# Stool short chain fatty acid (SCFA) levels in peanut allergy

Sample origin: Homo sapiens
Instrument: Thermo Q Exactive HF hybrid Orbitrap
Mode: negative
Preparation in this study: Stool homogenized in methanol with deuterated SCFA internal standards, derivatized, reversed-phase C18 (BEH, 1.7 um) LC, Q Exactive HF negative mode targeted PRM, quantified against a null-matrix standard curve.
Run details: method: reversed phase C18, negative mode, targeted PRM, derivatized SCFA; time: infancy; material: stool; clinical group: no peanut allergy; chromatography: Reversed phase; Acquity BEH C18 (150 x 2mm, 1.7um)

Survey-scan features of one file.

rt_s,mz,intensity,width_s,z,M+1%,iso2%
646,300.9747,5.6e3,14,-,-,-
647,223.9019,6.9e3,1,-,-,-
647,366.8880,5.5e3,17,-,-,-
647,226.9697,5.4e3,50,-,-,-
647,165.9313,5.2e3,13,-,-,-
647,232.9982,5.0e3,12,-,-,-
647,438.8747,6.0e3,14,-,-,-
648,225.9157,5.0e3,3,-,-,-
648,482.2055,8.7e3,3,-,-,-
648,174.9145,2.0e4,6,-,-,-
648,180.9295,1.0e4,13,-,-,-
648,230.7664,5.2e3,10,-,-,-
649,235.8619,1.3e4,12,-,-,-
649,363.8765,6.6e3,41,-,-,-
649,366.9313,5.6e3,27,-,-,-
649,250.8843,5.3e3,6,-,-,-
649,284.9324,6.0e3,6,-,-,-
649,272.9547,5.3e3,39,-,-,-
650,181.0166,8.3e3,2,-,-,-
650,339.9123,9.4e3,7,-,-,-
650,313.1760,6.0e3,19,-,-,-
650,188.9511,4.9e3,10,-,-,-
650,343.0801,1.7e4,3,-,-,-
650,447.9103,4.8e3,9,-,-,-
651,336.0593,1.4e4,4,-,-,-
651,394.0800,1.2e4,3,-,-,-
651,272.0557,1.2e4,2,-,-,-
651,235.8631,1.1e4,4,-,-,-
651,259.0365,1.0e4,2,-,-,-
651,294.8925,9.2e3,5,-,-,-
651,174.9154,1.6e4,4,-,-,-
651,272.0449,1.6e4,3,-,-,-
651,319.0689,7.4e3,5,-,-,-
651,188.0350,7.9e3,6,-,-,-
651,274.0419,5.4e3,2,-,-,-
651,292.8957,1.6e4,4,-,-,-
651,299.0638,1.4e4,3,-,-,-
651,219.9231,1.1e4,5,-,-,-
651,309.0402,6.5e3,3,-,-,-
651,199.8994,6.3e3,12,-,-,-
651,221.9210,6.2e3,5,-,-,-
652,274.0669,5.1e3,3,-,-,-
652,187.1336,1.7e4,4,-,-,-
652,258.8875,1.4e4,5,-,-,-
652,351.1245,1.0e4,3,-,-,-
652,181.0159,9.9e3,5,-,-,-
652,255.1217,5.2e3,2,-,-,-
652,356.2298,1.3e4,3,-,-,-
652,302.9245,1.0e4,5,-,-,-
652,305.1189,6.6e3,3,-,-,-
653,180.9306,6.7e3,2,-,-,-
653,341.1300,5.4e3,3,-,-,-
653,174.9964,1.9e4,5,-,-,-
653,324.1398,8.5e3,2,-,-,-
653,339.9120,6.6e3,2,-,-,-
653,278.1342,6.5e3,4,-,-,-
654,274.0476,6.7e3,3,-,-,-
654,482.2055,7.7e3,3,-,-,-
654,483.3337,5.8e3,2,-,-,-
654,400.9100,5.2e3,1,-,-,-
655,265.1426,2.1e4,3,-,-,-
655,339.9116,5.7e3,1,-,-,-
656,174.9143,1.8e4,7,-,-,-
656,227.9667,5.4e3,3,-,-,-
656,232.9247,5.5e3,4,-,-,-
656,326.8551,5.4e3,4,-,-,-
657,333.1371,7.6e3,3,-,-,-
658,242.0340,4.9e3,2,-,-,-
659,343.2608,5.8e3,2,-,-,-
659,235.8617,1.3e4,7,-,-,-
